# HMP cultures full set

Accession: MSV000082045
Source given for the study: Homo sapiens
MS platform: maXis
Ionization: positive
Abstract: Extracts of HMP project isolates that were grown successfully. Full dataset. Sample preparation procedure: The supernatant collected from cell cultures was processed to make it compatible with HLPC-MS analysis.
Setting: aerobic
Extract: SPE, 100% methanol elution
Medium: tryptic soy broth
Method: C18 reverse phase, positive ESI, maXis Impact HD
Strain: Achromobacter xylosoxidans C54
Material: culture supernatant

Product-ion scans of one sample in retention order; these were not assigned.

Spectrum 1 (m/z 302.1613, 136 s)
mz | norm. int.
:--- | :---
84.038 | 396
86.089 | 559
110.066 | 198
120.078 | 376
129.097 | 379
130.048 | 254
136.071 | 733
147.074 | 252
169.128 | 371
197.130 | 594
227.101 | 418
233.130 | 242
244.127 | 999
261.126 | 208

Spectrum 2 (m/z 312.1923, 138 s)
mz | norm. int.
:--- | :---
86.091 | 142
112.081 | 78
139.118 | 962
140.123 | 111
165.133 | 75
167.115 | 653
183.119 | 78
195.110 | 999
196.114 | 218
200.148 | 165
201.123 | 96
272.136 | 158
284.196 | 94
310.214 | 199

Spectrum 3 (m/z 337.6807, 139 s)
mz | norm. int.
:--- | :---
84.037 | 66
130.046 | 175
136.072 | 112
143.115 | 726
144.118 | 63
147.073 | 217
171.111 | 185
227.103 | 108
233.128 | 189
244.129 | 999
245.132 | 137
261.123 | 143

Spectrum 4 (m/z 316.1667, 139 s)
mz | norm. int.
:--- | :---
84.038 | 79
104.047 | 116
112.082 | 164
120.076 | 74
183.123 | 186
188.093 | 211
200.149 | 243
213.086 | 136
227.113 | 79
229.154 | 335
230.157 | 65
255.108 | 105
272.135 | 999
273.138 | 128

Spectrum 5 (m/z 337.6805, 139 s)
mz | norm. int.
:--- | :---
84.037 | 77
130.045 | 172
136.071 | 134
143.114 | 763
144.116 | 65
147.073 | 205
171.111 | 180
227.101 | 114
233.128 | 166
244.129 | 999
245.131 | 137
261.122 | 128
268.166 | 49

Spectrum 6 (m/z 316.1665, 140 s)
mz | norm. int.
:--- | :---
84.037 | 276
84.074 | 116
86.090 | 154
102.049 | 199
120.076 | 174
129.098 | 326
130.045 | 167
183.121 | 121
183.146 | 151
200.150 | 141
229.155 | 383
240.132 | 110
272.135 | 999
273.139 | 164

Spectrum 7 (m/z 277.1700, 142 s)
mz | norm. int.
:--- | :---
84.037 | 512
86.089 | 817
98.054 | 119
115.082 | 120
130.045 | 464
147.073 | 204
169.129 | 246
183.146 | 311
197.126 | 199
211.142 | 999
212.143 | 165
227.101 | 325
244.127 | 707
245.131 | 112

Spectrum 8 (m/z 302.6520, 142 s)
mz | norm. int.
:--- | :---
84.036 | 294
86.089 | 109
91.047 | 87
102.049 | 173
116.065 | 999
132.075 | 134
136.070 | 478
159.088 | 332
169.130 | 233
197.123 | 103
227.100 | 166
233.128 | 169
261.122 | 410
285.122 | 163

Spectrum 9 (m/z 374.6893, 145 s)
mz | norm. int.
:--- | :---
84.037 | 66
84.073 | 61
102.049 | 79
104.047 | 96
129.097 | 68
147.109 | 130
167.078 | 659
185.090 | 327
215.082 | 138
217.132 | 159
226.153 | 92
233.094 | 406
244.165 | 999
245.147 | 179

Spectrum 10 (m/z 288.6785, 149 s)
mz | norm. int.
:--- | :---
86.089 | 284
110.065 | 999
111.069 | 57
116.065 | 904
117.069 | 58
161.106 | 66
178.131 | 195
223.154 | 416
224.157 | 65
251.149 | 551
252.153 | 92

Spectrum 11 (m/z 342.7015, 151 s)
mz | norm. int.
:--- | :---
86.090 | 988
118.081 | 377
133.057 | 301
142.118 | 148
183.146 | 158
185.163 | 288
197.127 | 436
213.086 | 531
214.149 | 205
215.138 | 333
229.150 | 321
230.113 | 445
243.133 | 999
244.139 | 176

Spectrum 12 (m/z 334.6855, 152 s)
mz | norm. int.
:--- | :---
86.090 | 366
125.067 | 72
141.098 | 79
156.099 | 165
167.079 | 153
184.104 | 132
195.073 | 71
201.122 | 999
202.125 | 113
212.102 | 584
213.103 | 69
229.120 | 63
229.154 | 555
309.146 | 70

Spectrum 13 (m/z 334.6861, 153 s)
mz | norm. int.
:--- | :---
86.090 | 345
125.066 | 112
141.098 | 88
156.099 | 151
167.078 | 164
183.148 | 60
184.106 | 154
195.077 | 54
201.122 | 999
202.126 | 102
212.102 | 499
229.154 | 472
230.159 | 66
309.149 | 75

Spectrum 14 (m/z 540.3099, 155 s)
mz | norm. int.
:--- | :---
86.089 | 154
141.098 | 79
155.114 | 123
183.110 | 71
183.146 | 105
200.138 | 640
201.140 | 74
211.142 | 93
215.137 | 999
216.140 | 95
228.133 | 207
308.197 | 87
316.187 | 84
417.740 | 87

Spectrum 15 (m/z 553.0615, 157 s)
mz | norm. int.
:--- | :---
86.047 | 42
155.037 | 42
200.038 | 124
228.020 | 67
229.040 | 287
263.008 | 62
325.026 | 49
326.046 | 999
327.048 | 159
360.014 | 78

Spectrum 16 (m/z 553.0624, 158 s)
mz | norm. int.
:--- | :---
86.047 | 44
200.038 | 88
228.020 | 65
229.040 | 286
263.008 | 56
325.027 | 50
326.047 | 999
327.049 | 126
360.013 | 91

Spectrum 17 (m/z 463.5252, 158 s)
mz | norm. int.
:--- | :---
83.995 | 111
86.047 | 101
101.014 | 83
120.016 | 146
125.988 | 70
169.048 | 144
195.013 | 84
197.029 | 188
208.987 | 70
217.024 | 146
244.991 | 999
245.995 | 113
342.013 | 91
455.042 | 108

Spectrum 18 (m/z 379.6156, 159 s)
mz | norm. int.
:--- | :---
84.017 | 215
102.024 | 447
118.052 | 999
120.047 | 396
143.079 | 693
171.068 | 541
199.057 | 345
217.079 | 996
227.046 | 615
229.061 | 397
245.067 | 813
268.100 | 572
326.091 | 205
344.098 | 870

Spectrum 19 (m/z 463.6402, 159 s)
mz | norm. int.
:--- | :---
84.016 | 130
86.069 | 126
116.036 | 76
120.046 | 251
126.020 | 83
169.089 | 178
195.063 | 86
197.079 | 138
217.079 | 279
245.053 | 999
246.055 | 84
342.096 | 131
441.142 | 82
455.156 | 137

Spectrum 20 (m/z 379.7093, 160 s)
mz | norm. int.
:--- | :---
102.049 | 546
118.081 | 999
120.075 | 354
143.114 | 504
171.110 | 640
183.112 | 174
199.106 | 277
217.134 | 520
227.102 | 407
229.118 | 332
245.127 | 530
268.165 | 471
326.171 | 174
344.182 | 681

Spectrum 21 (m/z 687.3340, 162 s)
mz | norm. int.
:--- | :---
120.076 | 150
157.093 | 102
167.079 | 156
171.074 | 103
185.091 | 98
189.085 | 116
207.111 | 117
212.100 | 141
217.080 | 290
229.153 | 999
230.156 | 107
288.118 | 133
440.250 | 318
441.251 | 96

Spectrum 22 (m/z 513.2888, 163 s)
mz | norm. int.
:--- | :---
118.082 | 138
120.075 | 208
169.131 | 112
171.147 | 264
197.127 | 138
199.106 | 160
199.143 | 156
217.132 | 199
227.102 | 233
245.113 | 999
246.116 | 130
342.185 | 161
344.183 | 335
455.268 | 178

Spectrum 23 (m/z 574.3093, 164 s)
mz | norm. int.
:--- | :---
86.090 | 198
110.065 | 179
116.065 | 999
117.069 | 93
120.077 | 92
142.083 | 95
183.148 | 105
187.106 | 619
197.127 | 77
215.099 | 140
215.138 | 109
229.153 | 174
326.206 | 114
460.230 | 95

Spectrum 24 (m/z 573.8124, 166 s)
mz | norm. int.
:--- | :---
86.089 | 42
116.065 | 58
171.146 | 159
199.141 | 115
344.180 | 56
474.745 | 999
475.247 | 518
475.747 | 142

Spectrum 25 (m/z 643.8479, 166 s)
mz | norm. int.
:--- | :---
86.090 | 323
116.065 | 195
120.074 | 400
180.098 | 173
199.108 | 197
217.134 | 194
227.103 | 365
229.152 | 239
230.111 | 200
244.128 | 253
326.211 | 173
344.183 | 999
345.185 | 185
583.324 | 370

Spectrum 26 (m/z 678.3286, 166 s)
mz | norm. int.
:--- | :---
86.090 | 433
120.074 | 343
169.098 | 240
199.071 | 413
211.144 | 221
229.152 | 999
230.113 | 394
270.103 | 242
300.192 | 531
326.208 | 396
440.257 | 364
534.215 | 243
535.269 | 236
675.365 | 259

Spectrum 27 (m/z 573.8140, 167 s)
mz | norm. int.
:--- | :---
86.090 | 48
116.064 | 85
120.075 | 40
171.148 | 170
199.139 | 79
229.154 | 41
244.133 | 48
245.111 | 43
344.180 | 51
426.215 | 79
474.745 | 999
475.248 | 489
475.749 | 151

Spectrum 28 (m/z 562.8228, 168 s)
mz | norm. int.
:--- | :---
118.081 | 365
120.076 | 237
171.147 | 639
199.106 | 339
199.143 | 431
217.131 | 266
227.102 | 469
245.127 | 251
292.167 | 246
326.173 | 158
340.694 | 173
342.183 | 258
344.182 | 999
455.267 | 187

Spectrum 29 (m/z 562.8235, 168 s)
mz | norm. int.
:--- | :---
86.090 | 207
118.081 | 486
120.076 | 286
171.147 | 652
199.104 | 250
199.142 | 412
227.100 | 550
229.153 | 207
245.124 | 212
342.182 | 249
344.182 | 999
345.187 | 203
391.714 | 151
455.268 | 254

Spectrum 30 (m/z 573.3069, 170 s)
mz | norm. int.
:--- | :---
86.090 | 364
116.066 | 182
120.076 | 376
139.118 | 182
167.116 | 245
171.148 | 184
183.149 | 198
195.113 | 358
217.133 | 191
229.154 | 999
245.110 | 200
345.154 | 180
474.752 | 207
475.241 | 308

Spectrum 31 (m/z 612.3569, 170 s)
mz | norm. int.
:--- | :---
86.089 | 402
120.078 | 383
144.100 | 228
171.148 | 266
199.141 | 724
215.140 | 351
227.102 | 230
229.154 | 778
245.114 | 433
298.211 | 235
344.182 | 999
464.286 | 331
474.749 | 418
583.325 | 231

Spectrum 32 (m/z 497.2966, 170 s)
mz | norm. int.
:--- | :---
86.089 | 258
116.066 | 169
136.070 | 109
154.155 | 265
155.160 | 147
183.149 | 113
195.147 | 162
198.149 | 192
211.181 | 100
215.138 | 999
229.149 | 119
272.160 | 100
340.226 | 326
453.318 | 112

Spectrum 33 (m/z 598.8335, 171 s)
mz | norm. int.
:--- | :---
86.088 | 233
116.064 | 287
118.081 | 224
120.075 | 327
144.098 | 999
217.132 | 250
227.101 | 265
243.169 | 236
245.118 | 414
342.184 | 368
344.183 | 792
360.192 | 306
583.329 | 426
584.328 | 307

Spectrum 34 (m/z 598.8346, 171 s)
mz | norm. int.
:--- | :---
86.089 | 369
116.066 | 464
120.077 | 338
144.099 | 986
217.132 | 519
227.106 | 607
229.155 | 607
243.167 | 340
245.118 | 350
342.184 | 386
344.185 | 999
360.187 | 332
583.327 | 516
584.326 | 426

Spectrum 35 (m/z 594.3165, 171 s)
mz | norm. int.
:--- | :---
86.089 | 181
101.065 | 94
120.076 | 227
195.107 | 92
213.159 | 78
245.113 | 999
246.115 | 157
342.182 | 144
344.184 | 74
427.273 | 98
455.262 | 153
481.208 | 75
583.327 | 445
584.337 | 113

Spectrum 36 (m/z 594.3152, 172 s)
mz | norm. int.
:--- | :---
86.089 | 124
101.064 | 80
120.076 | 89
217.133 | 45
229.153 | 63
241.154 | 48
245.113 | 999
246.116 | 128
326.206 | 45
342.182 | 131
344.189 | 42
455.268 | 98
583.325 | 419
584.331 | 124

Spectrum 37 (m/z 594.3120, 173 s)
mz | norm. int.
:--- | :---
84.037 | 57
86.089 | 124
116.066 | 69
120.075 | 141
195.111 | 53
217.130 | 59
229.152 | 171
230.115 | 52
245.113 | 999
246.111 | 101
326.202 | 69
455.264 | 134
583.323 | 368
584.324 | 99

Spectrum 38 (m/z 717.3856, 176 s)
mz | norm. int.
:--- | :---
86.089 | 232
116.064 | 377
120.075 | 349
169.131 | 193
197.124 | 251
229.152 | 360
244.124 | 220
245.113 | 999
263.138 | 195
292.129 | 206
310.144 | 229
508.281 | 608
583.326 | 232
607.342 | 204

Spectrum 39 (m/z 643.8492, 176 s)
mz | norm. int.
:--- | :---
86.089 | 174
120.076 | 126
199.107 | 117
227.103 | 283
229.151 | 98
241.151 | 117
245.127 | 96
342.183 | 169
344.182 | 999
345.183 | 176
455.267 | 147
583.325 | 486
584.327 | 160
641.228 | 226

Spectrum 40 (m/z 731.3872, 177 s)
mz | norm. int.
:--- | :---
86.089 | 249
169.132 | 279
183.148 | 229
199.102 | 289
200.140 | 410
213.118 | 313
215.135 | 229
217.131 | 286
229.151 | 548
245.112 | 999
326.210 | 289
342.180 | 458
344.192 | 602
583.322 | 420

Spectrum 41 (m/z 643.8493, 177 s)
mz | norm. int.
:--- | :---
84.037 | 81
101.067 | 92
120.076 | 159
227.100 | 270
229.154 | 93
234.132 | 83
241.157 | 84
342.185 | 120
344.182 | 999
345.188 | 127
455.266 | 134
583.326 | 462
584.326 | 210
641.228 | 148

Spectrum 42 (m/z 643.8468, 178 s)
mz | norm. int.
:--- | :---
86.088 | 155
116.064 | 95
199.110 | 112
215.138 | 95
217.131 | 94
227.099 | 335
229.154 | 353
245.114 | 121
344.180 | 999
345.183 | 205
455.259 | 122
583.327 | 284
584.318 | 99
641.225 | 127

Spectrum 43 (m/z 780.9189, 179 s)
mz | norm. int.
:--- | :---
169.130 | 783
217.132 | 173
227.100 | 269
230.114 | 161
244.128 | 200
245.122 | 194
338.141 | 259
342.181 | 228
344.182 | 999
437.201 | 245
455.260 | 192
536.271 | 334
583.325 | 202
635.342 | 310

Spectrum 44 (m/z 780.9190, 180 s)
mz | norm. int.
:--- | :---
169.130 | 509
217.131 | 349
227.099 | 337
229.119 | 355
245.127 | 218
338.133 | 434
342.183 | 250
344.181 | 981
345.186 | 406
409.211 | 349
437.205 | 367
536.272 | 999
583.326 | 450
635.342 | 448

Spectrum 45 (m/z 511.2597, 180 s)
mz | norm. int.
:--- | :---
86.091 | 232
120.077 | 163
127.046 | 99
130.061 | 335
227.115 | 187
228.119 | 160
229.119 | 155
229.152 | 392
245.120 | 202
255.111 | 999
256.101 | 145
283.113 | 358
341.692 | 173
384.169 | 99

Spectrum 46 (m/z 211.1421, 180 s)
mz | norm. int.
:--- | :---
86.088 | 115
86.103 | 40
87.089 | 68
94.011 | 27
106.066 | 24
110.089 | 26
154.068 | 46
166.118 | 26
169.062 | 25
169.111 | 25
183.150 | 101
188.026 | 33
188.074 | 30
211.143 | 999

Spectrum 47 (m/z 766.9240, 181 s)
mz | norm. int.
:--- | :---
86.090 | 306
120.076 | 481
169.129 | 840
181.095 | 216
227.096 | 322
245.123 | 453
310.139 | 363
344.183 | 999
409.204 | 457
455.281 | 224
508.279 | 318
509.275 | 257
583.335 | 387
607.343 | 432

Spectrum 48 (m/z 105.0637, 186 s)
mz | norm. int.
:--- | :---
79.046 | 108
90.506 | 89
99.760 | 45
105.065 | 999

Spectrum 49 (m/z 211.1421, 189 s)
mz | norm. int.
:--- | :---
84.952 | 44
86.091 | 226
95.044 | 29
100.059 | 37
114.088 | 57
149.008 | 38
153.062 | 29
155.146 | 34
183.060 | 37
183.144 | 58
186.027 | 29
202.022 | 38
209.125 | 53
211.142 | 999

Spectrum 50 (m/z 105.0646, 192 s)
mz | norm. int.
:--- | :---
79.047 | 81
93.015 | 126
97.002 | 87
105.064 | 999

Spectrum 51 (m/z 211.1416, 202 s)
mz | norm. int.
:--- | :---
86.091 | 96
98.054 | 90
102.964 | 51
103.033 | 30
110.030 | 30
114.051 | 34
114.086 | 165
132.021 | 45
138.118 | 104
155.157 | 58
183.144 | 105
187.062 | 38
194.111 | 38
211.143 | 999

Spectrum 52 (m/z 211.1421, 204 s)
mz | norm. int.
:--- | :---
86.088 | 117
86.117 | 27
98.053 | 66
114.087 | 33
138.121 | 66
147.973 | 44
150.088 | 28
154.073 | 45
159.112 | 26
169.945 | 26
176.014 | 33
183.144 | 76
189.080 | 35
211.142 | 999

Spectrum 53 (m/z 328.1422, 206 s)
mz | norm. int.
:--- | :---
197.127 | 90
202.079 | 87
208.094 | 200
209.109 | 113
238.111 | 134
245.126 | 106
268.118 | 236
287.128 | 353
289.128 | 252
298.129 | 999
305.032 | 125
305.139 | 122
310.134 | 436
328.142 | 533

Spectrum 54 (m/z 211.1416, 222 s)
mz | norm. int.
:--- | :---
86.088 | 134
87.096 | 41
98.051 | 41
102.962 | 33
134.093 | 32
138.122 | 48
145.039 | 35
153.064 | 35
154.064 | 38
155.148 | 58
161.004 | 34
183.145 | 118
201.002 | 42
211.144 | 999

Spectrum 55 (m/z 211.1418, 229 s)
mz | norm. int.
:--- | :---
84.954 | 38
86.090 | 210
95.079 | 27
98.052 | 27
101.060 | 25
113.066 | 23
114.083 | 124
115.091 | 26
149.007 | 27
155.150 | 34
158.986 | 23
183.145 | 50
202.083 | 25
211.142 | 999

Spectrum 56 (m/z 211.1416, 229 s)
mz | norm. int.
:--- | :---
84.951 | 28
86.089 | 203
98.055 | 106
100.071 | 23
114.086 | 48
130.996 | 25
138.122 | 68
154.071 | 132
156.048 | 10
167.019 | 24
167.157 | 15
183.151 | 33
194.109 | 23
211.142 | 999

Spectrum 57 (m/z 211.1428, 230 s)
mz | norm. int.
:--- | :---
86.077 | 32
86.089 | 126
98.050 | 25
114.089 | 41
126.065 | 17
126.099 | 32
138.134 | 19
149.938 | 28
153.059 | 35
154.069 | 117
171.111 | 39
183.018 | 36
183.143 | 73
211.140 | 999

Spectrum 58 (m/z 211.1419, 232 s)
mz | norm. int.
:--- | :---
84.075 | 44
86.089 | 169
98.052 | 34
110.055 | 36
114.082 | 101
138.119 | 61
151.038 | 35
153.057 | 29
154.069 | 27
157.053 | 46
178.026 | 43
183.150 | 57
194.120 | 46
211.142 | 999

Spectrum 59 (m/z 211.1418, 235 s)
mz | norm. int.
:--- | :---
84.074 | 36
86.090 | 82
95.078 | 56
98.053 | 214
131.927 | 47
138.122 | 69
154.068 | 48
155.152 | 49
167.027 | 38
183.153 | 36
187.078 | 48
187.976 | 40
188.016 | 40
211.144 | 999

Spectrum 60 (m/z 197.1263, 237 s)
mz | norm. int.
:--- | :---
95.079 | 30
98.053 | 63
105.041 | 28
116.084 | 38
124.109 | 47
133.965 | 41
149.014 | 57
151.976 | 51
154.072 | 127
168.072 | 38
169.129 | 36
170.131 | 40
180.086 | 33
197.125 | 999

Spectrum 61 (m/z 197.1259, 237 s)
mz | norm. int.
:--- | :---
84.957 | 100
98.053 | 121
109.007 | 58
114.039 | 36
115.952 | 60
122.024 | 40
149.962 | 62
154.071 | 135
162.009 | 46
168.072 | 58
169.075 | 40
169.118 | 46
185.074 | 42
197.127 | 999

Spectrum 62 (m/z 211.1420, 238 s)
mz | norm. int.
:--- | :---
85.954 | 23
97.096 | 24
98.053 | 88
132.021 | 24
138.124 | 36
153.053 | 29
153.071 | 31
154.070 | 99
155.091 | 25
155.157 | 60
164.097 | 22
178.038 | 22
183.150 | 107
211.143 | 999

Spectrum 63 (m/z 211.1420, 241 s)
mz | norm. int.
:--- | :---
84.028 | 36
84.075 | 38
86.090 | 142
98.054 | 111
113.064 | 43
130.999 | 41
140.081 | 31
153.066 | 49
154.069 | 81
155.157 | 38
183.024 | 31
183.145 | 55
200.050 | 39
211.143 | 999

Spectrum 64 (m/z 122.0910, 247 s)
mz | norm. int.
:--- | :---
93.014 | 104
95.042 | 121
103.049 | 46
105.042 | 85
105.064 | 999
110.017 | 82
122.090 | 278

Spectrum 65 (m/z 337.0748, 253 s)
mz | norm. int.
:--- | :---
76.022 | 133
84.950 | 113
102.050 | 100
112.984 | 91
151.021 | 94
232.951 | 94
241.081 | 91
259.063 | 103
269.796 | 107
297.078 | 116
301.940 | 113
303.141 | 103
331.121 | 230
337.077 | 999

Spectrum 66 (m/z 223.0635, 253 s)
mz | norm. int.
:--- | :---
84.951 | 960
97.060 | 577
123.111 | 461
154.926 | 384
166.999 | 384
168.101 | 423
180.979 | 403
187.022 | 480
188.969 | 288
194.112 | 384
199.995 | 442
207.025 | 999
209.019 | 519
216.928 | 269

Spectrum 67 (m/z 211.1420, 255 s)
mz | norm. int.
:--- | :---
86.090 | 89
87.093 | 91
90.895 | 38
98.054 | 75
152.097 | 35
155.151 | 63
165.135 | 44
170.984 | 42
183.148 | 113
185.160 | 38
186.990 | 43
195.109 | 35
203.055 | 34
211.142 | 999

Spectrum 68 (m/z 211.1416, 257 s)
mz | norm. int.
:--- | :---
86.090 | 81
98.050 | 134
102.938 | 45
114.083 | 75
127.083 | 49
149.014 | 40
149.933 | 49
151.046 | 52
153.059 | 46
165.003 | 49
166.114 | 51
170.008 | 41
183.142 | 65
211.143 | 999

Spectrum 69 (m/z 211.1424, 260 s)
mz | norm. int.
:--- | :---
84.955 | 42
86.090 | 230
86.962 | 40
104.978 | 44
108.035 | 36
115.091 | 36
123.086 | 47
154.996 | 48
155.154 | 51
168.979 | 44
169.083 | 51
183.143 | 47
195.983 | 50
211.141 | 999

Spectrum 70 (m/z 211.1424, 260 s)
mz | norm. int.
:--- | :---
86.086 | 130
98.054 | 107
112.964 | 34
114.084 | 29
136.067 | 24
140.994 | 31
143.055 | 26
154.076 | 34
162.035 | 48
165.051 | 24
183.148 | 51
184.181 | 24
186.113 | 27
211.141 | 999

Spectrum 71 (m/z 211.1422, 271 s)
mz | norm. int.
:--- | :---
86.086 | 151
106.956 | 43
126.089 | 67
130.996 | 39
134.979 | 54
153.068 | 52
154.069 | 39
157.061 | 52
178.036 | 47
183.146 | 241
188.090 | 63
189.084 | 58
195.985 | 56
211.141 | 999

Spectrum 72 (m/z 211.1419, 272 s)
mz | norm. int.
:--- | :---
86.087 | 95
95.059 | 28
95.092 | 40
98.059 | 125
114.086 | 31
143.983 | 49
154.072 | 51
167.013 | 29
171.109 | 33
182.993 | 36
183.145 | 29
189.087 | 52
194.115 | 31
211.141 | 999

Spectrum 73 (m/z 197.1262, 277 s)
mz | norm. int.
:--- | :---
74.924 | 28
84.071 | 25
100.067 | 28
130.079 | 36
139.041 | 32
141.134 | 30
150.963 | 33
154.071 | 25
169.135 | 115
173.072 | 32
178.085 | 27
187.977 | 30
191.149 | 30
197.127 | 999

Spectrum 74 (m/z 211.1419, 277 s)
mz | norm. int.
:--- | :---
86.091 | 96
87.089 | 34
97.058 | 37
98.065 | 43
114.086 | 51
138.125 | 67
145.028 | 38
153.093 | 47
169.107 | 34
183.146 | 129
183.903 | 47
185.074 | 31
196.128 | 32
211.143 | 999

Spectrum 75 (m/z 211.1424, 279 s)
mz | norm. int.
:--- | :---
82.943 | 28
86.089 | 142
98.055 | 81
113.088 | 39
138.123 | 51
154.069 | 128
155.078 | 35
155.153 | 42
159.038 | 36
169.134 | 39
211.142 | 999

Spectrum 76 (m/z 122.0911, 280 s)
mz | norm. int.
:--- | :---
84.951 | 67
95.042 | 62
98.995 | 70
105.064 | 999
106.069 | 72
108.021 | 87
122.090 | 353

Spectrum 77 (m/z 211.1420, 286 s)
mz | norm. int.
:--- | :---
84.009 | 64
84.074 | 43
86.088 | 181
95.081 | 76
98.059 | 51
111.037 | 51
127.091 | 60
141.057 | 43
154.074 | 45
155.150 | 49
182.113 | 49
183.148 | 111
204.974 | 45
211.143 | 999

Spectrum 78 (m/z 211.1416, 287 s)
mz | norm. int.
:--- | :---
82.941 | 45
84.950 | 42
86.087 | 94
111.057 | 32
114.086 | 74
124.044 | 33
136.122 | 31
138.052 | 33
138.124 | 42
154.073 | 128
183.147 | 190
193.136 | 38
209.121 | 35
211.143 | 999

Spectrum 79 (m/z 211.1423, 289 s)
mz | norm. int.
:--- | :---
86.088 | 123
98.054 | 116
114.051 | 30
114.087 | 83
123.977 | 34
153.068 | 52
154.065 | 46
155.071 | 30
155.150 | 63
158.980 | 26
160.032 | 24
183.140 | 81
189.926 | 21
211.141 | 999

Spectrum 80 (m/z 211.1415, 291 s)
mz | norm. int.
:--- | :---
82.061 | 32
84.033 | 37
86.088 | 184
95.079 | 22
98.046 | 58
131.927 | 29
138.125 | 47
143.995 | 27
154.071 | 20
155.151 | 87
183.156 | 34
190.902 | 40
196.075 | 32
211.144 | 999

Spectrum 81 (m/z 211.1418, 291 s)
mz | norm. int.
:--- | :---
74.921 | 36
86.090 | 137
98.053 | 51
111.073 | 20
114.076 | 31
127.081 | 31
138.123 | 39
154.071 | 70
155.079 | 26
155.149 | 36
158.033 | 36
166.117 | 21
183.145 | 103
211.141 | 999

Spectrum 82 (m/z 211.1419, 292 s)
mz | norm. int.
:--- | :---
84.951 | 45
86.090 | 113
87.092 | 31
98.050 | 43
99.062 | 36
100.060 | 42
126.074 | 34
130.994 | 80
135.084 | 42
166.861 | 43
183.150 | 113
184.150 | 37
194.059 | 50
211.142 | 999

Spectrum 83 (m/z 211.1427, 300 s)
mz | norm. int.
:--- | :---
86.089 | 69
98.053 | 37
116.987 | 36
144.003 | 26
150.938 | 22
151.030 | 21
154.071 | 58
155.152 | 104
167.022 | 26
167.150 | 36
167.942 | 29
175.098 | 32
183.150 | 85
211.141 | 999

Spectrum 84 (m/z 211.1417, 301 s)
mz | norm. int.
:--- | :---
86.090 | 108
98.055 | 64
114.087 | 41
115.086 | 32
138.123 | 38
140.141 | 34
146.985 | 31
150.014 | 50
154.072 | 78
183.139 | 52
188.074 | 38
193.074 | 47
195.099 | 52
211.143 | 999

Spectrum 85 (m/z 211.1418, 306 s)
mz | norm. int.
:--- | :---
86.089 | 142
114.092 | 40
122.091 | 28
124.122 | 50
138.125 | 17
150.980 | 22
155.073 | 71
186.958 | 32
189.085 | 26
194.119 | 26
203.062 | 36
211.142 | 999

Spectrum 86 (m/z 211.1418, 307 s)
mz | norm. int.
:--- | :---
86.091 | 66
98.057 | 90
114.091 | 41
119.009 | 46
127.078 | 37
130.999 | 55
146.969 | 37
154.022 | 41
154.073 | 38
172.954 | 32
183.148 | 102
194.064 | 49
195.110 | 35
211.142 | 999

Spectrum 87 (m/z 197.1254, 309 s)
mz | norm. int.
:--- | :---
98.052 | 120
133.998 | 55
135.941 | 45
148.114 | 50
154.991 | 50
155.070 | 48
161.039 | 51
168.086 | 51
169.131 | 111
169.978 | 39
179.116 | 53
180.107 | 50
193.008 | 82
197.126 | 999

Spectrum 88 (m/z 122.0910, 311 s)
mz | norm. int.
:--- | :---
79.045 | 94
88.018 | 113
103.049 | 70
105.064 | 999
122.091 | 187

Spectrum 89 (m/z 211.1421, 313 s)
mz | norm. int.
:--- | :---
84.073 | 36
86.087 | 120
98.041 | 42
138.125 | 78
151.033 | 38
166.121 | 65
167.955 | 45
169.016 | 102
183.147 | 60
184.156 | 45
185.108 | 67
211.143 | 999

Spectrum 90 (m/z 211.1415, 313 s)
mz | norm. int.
:--- | :---
86.090 | 167
130.929 | 32
138.122 | 32
139.115 | 29
140.138 | 35
153.066 | 29
154.069 | 71
155.149 | 39
183.147 | 113
185.152 | 28
196.987 | 31
204.970 | 33
206.034 | 43
211.141 | 999

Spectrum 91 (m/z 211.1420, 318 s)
mz | norm. int.
:--- | :---
74.921 | 24
86.089 | 87
98.054 | 49
114.084 | 24
138.124 | 24
153.063 | 37
154.073 | 47
155.141 | 33
156.153 | 24
158.995 | 28
172.086 | 26
179.020 | 31
183.146 | 116
211.142 | 999
